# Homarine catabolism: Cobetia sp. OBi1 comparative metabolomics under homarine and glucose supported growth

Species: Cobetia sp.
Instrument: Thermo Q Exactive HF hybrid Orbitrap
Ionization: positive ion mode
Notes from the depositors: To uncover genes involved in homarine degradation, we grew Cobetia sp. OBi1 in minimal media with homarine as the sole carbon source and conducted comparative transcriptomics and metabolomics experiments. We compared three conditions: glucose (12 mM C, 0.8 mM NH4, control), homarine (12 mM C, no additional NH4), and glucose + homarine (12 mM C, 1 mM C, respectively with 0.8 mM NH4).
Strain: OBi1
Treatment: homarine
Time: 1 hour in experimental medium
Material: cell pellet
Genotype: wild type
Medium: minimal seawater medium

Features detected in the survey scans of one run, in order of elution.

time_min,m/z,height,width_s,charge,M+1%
8.54,257.153,2.6e4,21,-,-
8.54,198.124,1.9e4,29,-,-
8.54,187.037,1.7e4,18,-,-
8.54,161.096,1.6e4,62,-,-
8.54,753.022,1.4e4,22,-,-
8.54,114.987,1.3e4,17,-,-
8.54,108.069,1.3e4,56,-,-
8.54,415.211,1.0e4,40,-,-
8.54,763.008,1.0e4,21,-,-
8.54,359.104,1.0e4,28,-,-
8.54,438.379,8.8e3,22,-,-
8.54,113.060,7.9e3,13,-,-
8.56,759.014,3.4e4,24,-,-
8.56,761.010,2.3e4,22,-,-
8.56,188.054,2.3e4,12,-,-
8.56,167.070,1.9e4,14,-,-
8.56,126.128,1.3e4,27,-,-
8.56,284.133,1.3e4,12,-,-
8.56,175.054,8.9e3,21,-,-
8.59,115.076,8.7e3,25,-,-
8.63,120.056,2.9e4,15,-,-
8.63,85.051,2.3e4,12,-,-
8.63,97.051,1.3e4,24,-,-
8.63,120.081,1.2e4,33,-,-
8.63,75.094,1.1e4,75,-,-
8.63,121.040,9.2e3,14,-,-
8.64,96.056,5.7e4,13,-,-
8.64,129.102,2.9e4,27,-,-
8.64,106.066,2.2e4,10,-,-
8.64,164.057,2.2e4,16,-,-
8.64,113.046,1.7e4,36,-,-
8.64,380.067,1.6e4,12,-,-
8.64,186.076,1.5e4,49,-,-
8.64,140.056,1.4e4,12,-,-
8.64,122.060,1.3e4,22,-,-
8.64,517.119,1.2e4,20,-,-
8.64,196.081,1.2e4,29,-,-
8.64,134.096,1.2e4,23,-,-
8.64,121.051,1.1e4,19,-,-
8.64,536.165,9.7e3,7,-,-
8.64,341.174,9.0e3,10,-,-
8.64,482.405,8.7e3,22,-,-
8.64,332.186,8.3e3,18,-,-
8.64,180.102,7.6e3,17,-,-
8.66,123.081,1.3e4,8,-,-
8.68,220.118,4.3e4,14,-,-
8.68,151.087,8.8e3,23,-,-
8.69,139.050,4.5e4,27,-,-
8.69,226.053,9.8e3,32,-,-
8.71,123.080,9.7e3,8,-,-
8.71,158.137,8.3e3,28,-,-
8.73,158.154,3.2e4,53,-,-
8.73,131.083,9.4e3,10,-,-
8.73,82.945,8.3e3,24,-,-
8.73,142.159,8.2e3,9,-,-
8.73,168.123,7.6e3,20,-,-
8.74,120.066,1.1e4,15,-,-
8.76,168.158,1.4e4,61,-,-
8.79,80.948,1.9e4,52,-,-
8.79,217.107,9.3e3,20,-,-
8.81,164.136,1.1e4,43,-,-
8.81,578.572,1.0e4,18,-,-
8.83,183.194,2.8e4,39,-,-
8.83,140.986,1.0e4,33,-,-
8.84,223.096,5.2e4,171,-,-
8.84,210.197,3.2e4,109,-,-
8.84,172.153,1.4e4,46,-,-
8.84,228.232,9.7e3,26,-,-
8.84,156.138,8.2e3,26,-,-
8.86,252.144,3.9e4,96,-,-
8.86,126.066,1.3e4,40,-,-
8.86,220.170,8.4e3,25,-,-
8.86,611.054,8.2e3,5,-,-
8.86,216.095,8.2e3,19,-,-
8.88,244.264,9.1e3,28,-,-
8.89,198.149,9.0e3,12,-,-
8.89,217.089,8.4e3,22,-,-
8.89,731.999,7.6e3,12,-,-
8.91,672.278,6.2e4,24,1,36
8.91,150.112,8.4e3,15,-,-
8.93,336.642,2.5e4,14,-,-
8.93,111.081,1.2e4,24,-,-
8.93,244.191,1.1e4,95,-,-
8.93,113.060,9.1e3,15,-,-
8.93,275.099,7.8e3,7,-,-
8.93,739.101,7.7e3,9,-,-
8.94,580.569,1.2e4,11,-,-
8.96,556.534,7.5e3,10,-,-
8.98,81.045,8.1e4,161,-,-
8.98,168.069,1.4e4,63,-,-
8.98,740.578,9.9e3,15,-,-
8.98,158.096,8.7e3,10,-,-
8.99,122.071,4.6e4,15,-,-
8.99,770.087,1.2e4,35,-,-
8.99,95.019,9.0e3,21,-,-
9.01,152.071,1.1e4,20,-,-
9.01,107.090,7.8e3,13,-,-
9.02,128.071,1.4e4,108,-,-
9.02,114.075,1.0e4,11,-,-
9.04,227.028,1.3e4,73,-,-
9.04,579.570,1.3e4,19,-,-
9.04,156.138,9.1e3,11,-,-
9.04,216.096,8.9e3,6,-,-
9.04,149.117,8.9e3,7,-,-
9.04,188.128,7.8e3,8,-,-
9.06,176.092,3.7e4,12,-,-
9.06,124.112,1.6e4,17,-,-
9.06,555.535,1.6e4,5,-,-
9.06,548.066,1.5e4,9,-,-
9.07,75.094,1.2e4,8,-,-
9.09,60.058,7.2e4,24,-,-
9.09,76.103,4.6e4,14,-,-
9.09,180.159,4.2e4,154,-,-
9.09,120.096,2.0e4,13,-,-
9.09,181.015,1.4e4,16,-,-
9.09,129.066,1.2e4,104,-,-
9.09,129.139,9.0e3,9,-,-
9.10,209.043,3.7e4,14,-,-
9.10,194.070,1.7e4,13,-,-
9.10,311.066,1.6e4,10,-,-
9.10,90.055,1.3e4,115,-,-
9.10,151.096,8.6e3,8,-,-
9.10,145.985,8.0e3,7,-,-
9.12,88.096,1.1e4,8,-,-
9.12,438.379,8.4e3,13,-,-
9.14,135.030,5.3e4,14,-,-
9.14,75.056,5.2e4,202,-,-
9.14,110.035,2.4e4,12,-,-
9.14,113.026,1.8e4,14,-,-
9.14,113.079,1.0e4,58,-,-
9.14,115.050,9.7e3,8,-,-
9.14,735.993,9.1e3,12,-,-
9.15,156.045,7.1e4,12,-,-
9.15,139.018,4.2e4,19,-,-
9.15,147.044,1.7e4,22,-,-
9.15,181.127,1.4e4,15,-,-
9.15,67.042,1.3e4,30,-,-
9.17,153.054,2.8e4,15,-,-
9.17,182.033,1.8e4,58,-,-
9.17,556.534,1.4e4,8,-,-
9.17,733.996,1.1e4,36,-,-
9.18,322.667,3.8e4,23,2,27
9.18,157.029,3.2e4,14,-,-
9.18,135.047,2.5e4,71,-,-
9.18,183.996,1.5e4,32,-,-
9.18,209.013,1.2e4,9,-,-
9.20,288.087,6.7e4,15,-,-
9.20,88.087,1.7e4,52,-,-
9.20,198.011,1.4e4,37,-,-
9.20,196.007,1.3e4,39,-,-
9.20,126.128,1.0e4,13,-,-
9.21,337.051,5.4e4,24,-,-
9.21,143.154,5.0e4,108,-,-
9.21,94.045,3.3e4,7,-,-
9.21,343.006,1.7e4,37,-,-
9.21,717.560,1.6e4,10,-,-
9.21,302.306,1.2e4,4,-,-
9.21,173.092,1.1e4,11,-,-
9.23,153.041,4.3e4,17,-,-
9.23,306.081,1.6e4,14,-,-
9.23,123.080,1.2e4,29,-,-
9.23,505.048,1.1e4,13,-,-
9.23,536.165,1.1e4,16,-,-
9.25,218.102,4.3e4,16,-,-
9.25,715.563,3.1e4,15,-,-
9.25,766.093,2.7e4,42,-,-
9.25,119.049,2.3e4,21,-,-
9.25,314.544,2.2e4,18,-,-
9.25,473.554,2.1e4,11,-,-
9.25,548.066,2.1e4,11,-,-
9.25,555.534,1.8e4,7,-,-
9.25,285.095,1.3e4,6,-,-
9.25,242.223,1.1e4,6,-,-
9.26,136.076,8.4e4,21,-,-
9.26,875.071,5.1e4,13,1,74
9.26,123.044,3.7e4,19,-,-
9.26,869.081,2.4e4,13,-,-
9.26,764.096,2.2e4,39,-,-
9.26,367.547,1.6e4,25,-,-
9.26,739.579,1.1e4,32,-,-
9.26,100.051,9.4e3,10,-,-
9.28,165.055,5.0e4,18,-,-
9.28,91.055,3.9e4,33,-,-
9.28,714.029,2.9e4,29,-,-
9.28,472.555,2.5e4,10,-,-
9.28,710.571,2.2e4,7,-,-
9.28,181.999,2.1e4,7,-,-
9.28,449.049,1.9e4,17,-,-
9.28,611.055,1.7e4,10,-,-
9.28,194.010,1.6e4,20,-,-
9.29,716.563,2.5e4,7,-,-
9.29,309.551,1.6e4,17,-,-
9.31,183.085,3.4e4,20,-,-
9.31,815.078,3.0e4,12,-,-
9.31,177.087,1.4e4,24,-,-
9.32,96.056,5.5e4,20,-,-
9.32,183.035,2.4e4,20,-,-
9.32,363.553,1.9e4,15,-,-
9.32,116.144,1.8e4,4,-,-
9.32,106.066,1.6e4,7,-,-
